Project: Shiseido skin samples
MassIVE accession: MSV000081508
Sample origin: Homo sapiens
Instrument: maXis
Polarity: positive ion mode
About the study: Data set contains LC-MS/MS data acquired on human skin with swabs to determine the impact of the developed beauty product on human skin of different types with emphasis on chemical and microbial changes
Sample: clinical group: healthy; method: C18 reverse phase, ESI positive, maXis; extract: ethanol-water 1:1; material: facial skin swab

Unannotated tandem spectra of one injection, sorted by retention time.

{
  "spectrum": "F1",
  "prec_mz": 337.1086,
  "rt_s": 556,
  "mass_to_charge": [153.020, 158.963, 227.098, 302.832, 304.312, 335.168, 335.216, 337.109],
  "h": [46, 159, 182, 182, 197, 210, 210, 999]
}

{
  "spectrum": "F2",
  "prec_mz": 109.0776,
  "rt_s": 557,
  "mass_to_charge": [90.508, 106.021, 109.076],
  "h": [203, 263, 999]
}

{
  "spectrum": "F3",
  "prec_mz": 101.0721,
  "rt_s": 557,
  "mass_to_charge": [100.115, 101.039, 101.071],
  "h": [148, 117, 999]
}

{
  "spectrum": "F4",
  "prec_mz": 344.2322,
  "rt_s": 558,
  "mass_to_charge": [132.984, 133.086, 175.026, 179.118, 279.960, 304.159, 318.855, 325.315, 327.204, 328.200],
  "h": [337, 420, 257, 322, 181, 409, 362, 398, 999, 257]
}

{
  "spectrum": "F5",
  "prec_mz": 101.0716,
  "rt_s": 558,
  "mass_to_charge": [100.078, 101.071, 101.094, 101.130],
  "h": [108, 999, 100, 25]
}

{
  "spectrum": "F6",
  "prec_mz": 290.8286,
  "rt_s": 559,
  "mass_to_charge": [103.010, 185.893, 244.830, 289.125],
  "h": [175, 250, 75, 999]
}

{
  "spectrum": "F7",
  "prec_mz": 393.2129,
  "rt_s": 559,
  "mass_to_charge": [158.963, 227.014, 258.811, 267.065, 315.991, 374.732, 391.093, 391.180, 391.209, 393.210],
  "h": [316, 194, 139, 149, 228, 139, 93, 158, 84, 999]
}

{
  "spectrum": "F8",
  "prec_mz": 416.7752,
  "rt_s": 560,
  "mass_to_charge": [168.066, 190.902, 191.110, 226.132, 249.054, 305.290, 311.211, 330.096, 379.253, 415.240],
  "h": [389, 555, 102, 731, 999, 333, 398, 555, 518, 879]
}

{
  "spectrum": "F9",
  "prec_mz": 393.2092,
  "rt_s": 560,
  "mass_to_charge": [149.028, 195.128, 208.889, 214.164, 224.123, 226.947, 313.291, 337.101, 340.800, 347.038, 347.851, 393.209],
  "h": [242, 250, 148, 282, 288, 302, 151, 131, 228, 191, 148, 999]
}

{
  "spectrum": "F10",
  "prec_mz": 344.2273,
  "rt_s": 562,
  "mass_to_charge": [177.041, 182.207, 225.032, 236.933, 276.990, 284.191, 292.871, 295.940, 325.243, 327.203, 327.930, 328.899, 329.063, 334.667, 344.226],
  "h": [476, 168, 626, 523, 887, 877, 504, 775, 831, 999, 794, 383, 243, 149, 504]
}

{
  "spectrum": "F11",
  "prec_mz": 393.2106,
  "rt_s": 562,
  "mass_to_charge": [149.057, 176.979, 205.047, 209.918, 217.034, 231.069, 231.094, 247.092, 335.179, 349.199, 354.204, 365.974, 373.732, 376.980, 391.303, 393.212],
  "h": [159, 284, 391, 310, 361, 199, 166, 232, 199, 328, 240, 181, 217, 214, 221, 999]
}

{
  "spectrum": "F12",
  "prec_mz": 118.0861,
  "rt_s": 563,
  "mass_to_charge": [101.063, 118.085],
  "h": [146, 999]
}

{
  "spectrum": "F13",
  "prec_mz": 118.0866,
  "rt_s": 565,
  "mass_to_charge": [117.252, 118.014, 118.089],
  "h": [145, 169, 999]
}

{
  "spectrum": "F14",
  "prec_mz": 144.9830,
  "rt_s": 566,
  "mass_to_charge": [103.958, 103.983, 121.967, 131.962, 144.986],
  "h": [327, 133, 999, 215, 718]
}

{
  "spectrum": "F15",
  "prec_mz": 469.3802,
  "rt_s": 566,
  "mass_to_charge": [102.063, 104.972, 154.087, 238.103, 262.863, 285.815, 287.170, 298.141, 300.952, 329.181, 333.139, 342.769, 374.183, 399.108, 423.969, 451.009, 467.350, 469.376],
  "h": [48, 68, 88, 37, 76, 54, 47, 83, 41, 49, 67, 71, 69, 86, 42, 65, 121, 999]
}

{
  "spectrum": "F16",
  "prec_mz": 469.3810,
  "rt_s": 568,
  "mass_to_charge": [130.970, 132.990, 133.994, 158.969, 190.915, 216.922, 265.250, 287.177, 308.968, 312.043, 317.910, 339.218, 353.815, 354.186, 442.062, 449.319, 467.371, 467.861],
  "h": [576, 397, 503, 589, 635, 470, 470, 999, 410, 430, 483, 113, 218, 463, 225, 556, 258, 377]
}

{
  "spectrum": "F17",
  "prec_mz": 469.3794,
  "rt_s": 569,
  "mass_to_charge": [97.098, 163.037, 218.943, 233.050, 259.897, 269.221, 287.168, 296.204, 313.858, 317.212, 330.849, 337.093, 338.160, 357.076, 419.118, 435.417, 467.365, 469.377],
  "h": [57, 70, 85, 113, 50, 80, 125, 65, 100, 85, 52, 69, 66, 50, 35, 66, 56, 999]
}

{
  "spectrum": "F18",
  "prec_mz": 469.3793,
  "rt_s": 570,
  "mass_to_charge": [135.006, 138.914, 158.968, 184.886, 196.858, 208.914, 268.915, 285.819, 286.986, 302.820, 334.962, 385.011, 400.846, 408.028, 431.426, 453.152, 453.303, 469.383],
  "h": [138, 92, 86, 83, 70, 125, 82, 135, 110, 70, 70, 70, 139, 75, 70, 89, 89, 999]
}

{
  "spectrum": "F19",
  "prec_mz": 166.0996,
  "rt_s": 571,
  "mass_to_charge": [124.084, 125.083, 126.102, 166.100],
  "h": [414, 422, 184, 999]
}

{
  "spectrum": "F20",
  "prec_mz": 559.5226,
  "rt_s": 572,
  "mass_to_charge": [184.887, 197.975, 219.101, 235.200, 249.038, 278.177, 283.273, 387.982, 395.246, 445.210, 499.252, 513.704, 556.940, 556.993, 557.488, 557.651, 559.520],
  "h": [113, 48, 203, 155, 89, 115, 125, 89, 117, 153, 123, 161, 103, 93, 111, 211, 999]
}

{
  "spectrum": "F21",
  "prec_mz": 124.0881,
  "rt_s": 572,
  "mass_to_charge": [121.966, 124.088],
  "h": [10, 999]
}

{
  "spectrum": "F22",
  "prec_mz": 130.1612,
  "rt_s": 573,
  "mass_to_charge": [130.060, 130.160, 130.186],
  "h": [242, 999, 246]
}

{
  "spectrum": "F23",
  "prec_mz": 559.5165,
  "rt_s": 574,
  "mass_to_charge": [91.089, 118.095, 133.096, 158.963, 165.118, 252.871, 321.016, 328.977, 344.773, 353.266, 355.281, 364.785, 390.973, 474.829, 545.462, 552.466, 556.376, 559.521],
  "h": [59, 139, 140, 124, 166, 120, 124, 122, 97, 97, 89, 124, 122, 175, 109, 36, 35, 999]
}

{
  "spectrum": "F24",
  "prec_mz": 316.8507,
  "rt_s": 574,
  "mass_to_charge": [80.950, 148.935, 241.107, 262.185, 266.066, 300.246, 300.981, 315.176],
  "h": [280, 588, 396, 177, 46, 81, 261, 999]
}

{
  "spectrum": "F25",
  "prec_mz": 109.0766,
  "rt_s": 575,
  "mass_to_charge": [109.079],
  "h": [999]
}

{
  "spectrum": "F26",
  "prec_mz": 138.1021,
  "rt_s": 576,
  "mass_to_charge": [137.082, 137.107, 138.067, 138.104],
  "h": [426, 557, 45, 999]
}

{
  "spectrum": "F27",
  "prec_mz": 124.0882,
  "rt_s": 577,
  "mass_to_charge": [123.055, 123.091, 124.039, 124.087, 124.126, 124.160],
  "h": [11, 105, 18, 999, 6, 9]
}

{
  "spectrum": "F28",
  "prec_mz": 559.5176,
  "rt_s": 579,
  "mass_to_charge": [158.966, 164.925, 251.129, 273.102, 273.251, 354.012, 390.793, 394.977, 409.051, 451.252, 501.420, 503.078, 523.370, 541.000, 549.305, 556.957, 557.325, 559.516],
  "h": [194, 102, 194, 141, 128, 108, 173, 104, 133, 110, 141, 232, 108, 100, 212, 206, 167, 999]
}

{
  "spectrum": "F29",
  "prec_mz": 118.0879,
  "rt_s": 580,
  "mass_to_charge": [117.082, 118.086],
  "h": [109, 999]
}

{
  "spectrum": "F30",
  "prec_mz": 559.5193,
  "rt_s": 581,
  "mass_to_charge": [114.090, 158.962, 196.094, 216.920, 226.952, 262.873, 322.967, 323.174, 330.242, 333.196, 386.994, 434.841, 474.983, 484.931, 557.296, 557.346, 557.466, 559.517],
  "h": [108, 170, 134, 89, 110, 147, 66, 105, 84, 129, 95, 89, 101, 85, 137, 149, 73, 999]
}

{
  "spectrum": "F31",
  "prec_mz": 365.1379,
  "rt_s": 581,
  "mass_to_charge": [90.982, 158.970, 171.043, 181.101, 200.953, 226.961, 294.941, 303.190, 331.130, 348.266, 349.262, 365.133],
  "h": [111, 193, 146, 261, 199, 95, 284, 176, 146, 142, 140, 999]
}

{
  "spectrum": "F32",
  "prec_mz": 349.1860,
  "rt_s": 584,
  "mass_to_charge": [236.924, 292.117, 309.177, 322.927, 334.288, 347.297],
  "h": [715, 234, 888, 962, 592, 999]
}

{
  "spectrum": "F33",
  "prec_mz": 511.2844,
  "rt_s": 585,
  "mass_to_charge": [142.940, 144.933, 160.950, 175.959, 215.084, 216.922, 239.928, 254.242, 255.246, 283.275, 298.990, 337.073, 342.821, 469.389, 485.955, 494.824, 509.498, 511.281],
  "h": [999, 68, 81, 59, 49, 128, 35, 52, 34, 41, 48, 31, 46, 39, 39, 33, 64, 242]
}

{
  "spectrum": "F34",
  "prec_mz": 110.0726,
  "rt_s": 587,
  "mass_to_charge": [86.296, 110.073],
  "h": [63, 999]
}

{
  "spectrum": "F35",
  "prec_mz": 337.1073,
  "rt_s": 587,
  "mass_to_charge": [82.947, 82.973, 141.990, 190.901, 208.904, 279.158, 279.191, 335.186, 335.261, 337.105],
  "h": [110, 155, 177, 136, 172, 86, 98, 100, 69, 999]
}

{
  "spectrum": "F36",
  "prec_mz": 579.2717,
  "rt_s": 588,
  "mass_to_charge": [97.074, 103.074, 164.920, 170.039, 182.930, 210.923, 228.930, 243.943, 283.257, 352.945, 415.110, 444.922, 511.280, 511.355, 545.244, 576.869, 577.322, 579.267],
  "h": [59, 60, 999, 87, 54, 166, 103, 77, 80, 62, 56, 50, 56, 55, 52, 70, 51, 140]
}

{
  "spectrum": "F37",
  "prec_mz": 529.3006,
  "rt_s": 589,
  "mass_to_charge": [127.145, 142.940, 158.910, 160.946, 191.912, 226.967, 269.248, 270.002, 344.978, 362.899, 369.349, 393.207, 438.904, 473.327, 511.284, 511.350, 512.281, 529.297],
  "h": [167, 999, 155, 91, 28, 100, 132, 91, 91, 101, 148, 304, 124, 117, 972, 128, 165, 119]
}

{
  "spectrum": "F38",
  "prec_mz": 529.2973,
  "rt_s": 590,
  "mass_to_charge": [142.939, 160.948, 184.886, 190.894, 190.924, 226.946, 240.963, 249.140, 276.227, 301.944, 302.185, 304.976, 487.035, 494.947, 511.279, 513.274, 524.683, 527.262],
  "h": [999, 166, 46, 112, 35, 88, 76, 48, 64, 70, 90, 42, 85, 41, 493, 64, 72, 49]
}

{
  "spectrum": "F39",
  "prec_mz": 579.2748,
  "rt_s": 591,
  "mass_to_charge": [111.092, 142.941, 160.950, 164.922, 166.912, 184.899, 190.896, 210.925, 210.970, 278.984, 283.257, 344.864, 350.064, 369.350, 387.332, 411.989, 561.397, 579.268],
  "h": [49, 146, 52, 999, 54, 56, 36, 170, 44, 44, 48, 42, 53, 59, 38, 44, 48, 42]
}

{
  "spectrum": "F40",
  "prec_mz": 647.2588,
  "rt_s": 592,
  "mass_to_charge": [111.118, 142.941, 149.131, 160.979, 164.922, 164.952, 232.907, 238.026, 278.068, 278.914, 281.193, 369.350, 445.261, 508.272, 579.264, 598.967, 644.622, 647.257],
  "h": [138, 109, 148, 133, 548, 185, 999, 141, 115, 174, 113, 111, 107, 114, 157, 107, 152, 286]
}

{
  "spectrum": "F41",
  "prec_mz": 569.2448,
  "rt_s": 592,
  "mass_to_charge": [164.920, 165.100, 189.170, 192.900, 200.897, 202.893, 205.936, 269.255, 287.861, 297.150, 310.312, 319.110, 369.360, 513.297, 530.970, 546.876, 552.436],
  "h": [999, 59, 51, 49, 191, 108, 50, 49, 35, 46, 51, 28, 54, 55, 40, 74, 39]
}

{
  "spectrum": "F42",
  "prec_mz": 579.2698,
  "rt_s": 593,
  "mass_to_charge": [142.937, 164.921, 164.961, 170.033, 182.929, 210.929, 216.925, 217.105, 228.941, 242.943, 286.063, 350.177, 361.170, 511.284, 529.299, 563.375, 577.368, 579.262],
  "h": [157, 999, 40, 42, 42, 222, 68, 49, 54, 69, 46, 43, 49, 74, 44, 65, 52, 195]
}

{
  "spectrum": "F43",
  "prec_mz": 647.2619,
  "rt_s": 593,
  "mass_to_charge": [130.097, 142.938, 145.937, 164.921, 232.911, 233.905, 250.913, 278.914, 282.857, 394.295, 439.264, 511.262, 511.293, 645.069, 645.362, 645.580, 645.620, 647.271],
  "h": [82, 294, 57, 999, 330, 61, 57, 298, 62, 65, 85, 58, 67, 139, 81, 60, 73, 185]
}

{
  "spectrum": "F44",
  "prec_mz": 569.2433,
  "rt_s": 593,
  "mass_to_charge": [142.939, 143.161, 158.966, 164.919, 165.928, 175.059, 182.931, 200.898, 203.080, 216.925, 226.146, 255.154, 344.994, 399.118, 422.786, 529.293, 538.804, 569.249],
  "h": [200, 83, 84, 999, 80, 60, 141, 219, 93, 78, 149, 105, 58, 84, 62, 60, 85, 47]
}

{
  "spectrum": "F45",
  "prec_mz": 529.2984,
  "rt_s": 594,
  "mass_to_charge": [90.978, 142.939, 144.937, 158.913, 158.966, 160.952, 177.112, 191.899, 199.004, 218.926, 226.951, 277.145, 296.101, 511.280, 512.289, 527.257, 527.401, 529.301],
  "h": [161, 999, 204, 120, 135, 417, 185, 145, 133, 180, 406, 152, 217, 875, 300, 139, 130, 356]
}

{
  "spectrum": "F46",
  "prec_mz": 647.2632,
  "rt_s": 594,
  "mass_to_charge": [142.940, 164.922, 166.914, 204.091, 225.997, 232.910, 233.170, 240.845, 251.181, 255.228, 264.839, 278.922, 366.803, 447.039, 511.277, 513.998, 577.297, 647.270],
  "h": [339, 999, 128, 181, 156, 852, 147, 128, 196, 169, 105, 427, 141, 113, 149, 117, 124, 269]
}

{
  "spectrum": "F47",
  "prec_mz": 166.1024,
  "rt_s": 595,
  "mass_to_charge": [124.085, 125.089, 148.095, 149.080, 166.104],
  "h": [285, 261, 161, 177, 999]
}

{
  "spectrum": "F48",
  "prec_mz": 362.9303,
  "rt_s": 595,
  "mass_to_charge": [90.977, 158.966, 176.974, 185.886, 226.951, 294.936, 295.148, 318.864, 361.207, 361.291],
  "h": [378, 171, 116, 65, 999, 182, 42, 82, 89, 245]
}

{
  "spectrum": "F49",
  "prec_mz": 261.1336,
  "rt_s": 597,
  "mass_to_charge": [128.070, 144.978, 159.085, 164.112, 215.155, 216.114, 244.150, 245.160, 261.130],
  "h": [56, 57, 11, 69, 71, 48, 66, 51, 999]
}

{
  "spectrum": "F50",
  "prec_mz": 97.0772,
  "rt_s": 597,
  "mass_to_charge": [97.050, 97.077],
  "h": [34, 999]
}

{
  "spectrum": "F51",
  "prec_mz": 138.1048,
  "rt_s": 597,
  "mass_to_charge": [84.961, 97.052, 98.097, 102.971, 120.978, 138.102],
  "h": [65, 44, 55, 48, 42, 999]
}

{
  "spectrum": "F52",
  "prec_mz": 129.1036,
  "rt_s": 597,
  "mass_to_charge": [85.040, 89.954, 111.095, 126.931, 129.105],
  "h": [105, 49, 107, 22, 999]
}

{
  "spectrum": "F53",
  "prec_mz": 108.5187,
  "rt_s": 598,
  "mass_to_charge": [78.000, 87.005, 88.006, 89.963, 91.007, 96.010, 96.976, 97.009, 97.032, 98.014, 100.015, 106.014, 107.008],
  "h": [353, 445, 364, 350, 367, 666, 235, 660, 817, 962, 876, 999, 263]
}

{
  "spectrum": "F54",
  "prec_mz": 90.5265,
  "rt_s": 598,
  "mass_to_charge": [79.019, 88.023, 88.077, 88.114],
  "h": [477, 999, 23, 26]
}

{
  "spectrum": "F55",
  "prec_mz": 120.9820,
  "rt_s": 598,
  "mass_to_charge": [84.960, 102.970, 120.981],
  "h": [999, 533, 476]
}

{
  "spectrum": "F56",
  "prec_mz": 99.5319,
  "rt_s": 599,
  "mass_to_charge": [78.002, 78.999, 79.019, 80.993, 87.005, 88.004, 88.024, 91.026, 93.017, 97.010, 97.028, 98.008],
  "h": [35, 97, 228, 68, 248, 50, 999, 37, 48, 270, 499, 86]
}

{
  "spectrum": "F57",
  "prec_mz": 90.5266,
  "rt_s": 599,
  "mass_to_charge": [79.026, 84.018, 87.005, 88.023],
  "h": [191, 91, 83, 999]
}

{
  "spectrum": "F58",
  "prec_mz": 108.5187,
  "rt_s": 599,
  "mass_to_charge": [77.998, 87.003, 90.108, 90.128, 90.952, 97.031, 97.930, 97.985, 98.014, 99.016, 105.018],
  "h": [137, 999, 45, 38, 237, 411, 169, 42, 351, 185, 456]
}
